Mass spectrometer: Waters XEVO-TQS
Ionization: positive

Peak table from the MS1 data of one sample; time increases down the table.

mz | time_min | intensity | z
344.614 | 4.94 | 1.3e6 | -
183.800 | 4.94 | 1.2e6 | -
142.186 | 4.94 | 1.2e6 | -
165.490 | 4.94 | 9.9e5 | -
144.683 | 4.94 | 9.3e5 | -
124.003 | 4.99 | 5.5e6 | -
165.106 | 4.99 | 5.2e6 | -
124.323 | 4.99 | 3.5e6 | -
167.154 | 4.99 | 1.9e6 | -
183.224 | 4.99 | 1.9e6 | -
493.254 | 4.99 | 1.6e6 | -
145.003 | 4.99 | 1.4e6 | -
164.081 | 4.99 | 1.2e6 | -
564.370 | 4.99 | 1.2e6 | -
564.178 | 4.99 | 1.2e6 | -
123.171 | 4.99 | 1.1e6 | -
182.648 | 4.99 | 1.1e6 | -
163.953 | 4.99 | 9.4e5 | -
165.362 | 5.05 | 2.7e6 | -
166.706 | 5.05 | 1.2e6 | -
564.050 | 5.05 | 1.1e6 | -
394.610 | 5.10 | 1.8e6 | -
182.968 | 5.10 | 1.8e6 | -
157.999 | 5.10 | 1.7e6 | -
183.928 | 5.10 | 1.4e6 | -
428.025 | 5.15 | 5.3e6 | -
428.153 | 5.15 | 4.8e6 | -
465.793 | 5.15 | 1.6e6 | -
359.018 | 5.15 | 1.3e6 | -
429.113 | 5.15 | 1.1e6 | -
333.155 | 5.20 | 1.9e6 | -
466.177 | 5.20 | 1.3e6 | -
119.137 | 5.20 | 1.0e6 | -
178.934 | 5.26 | 1.7e6 | -
493.126 | 5.26 | 1.0e6 | -
395.890 | 5.26 | 1.0e6 | -
396.146 | 5.26 | 9.9e5 | -
396.018 | 5.26 | 9.5e5 | -
725.479 | 5.31 | 1.4e6 | -
371.180 | 5.31 | 1.3e6 | -
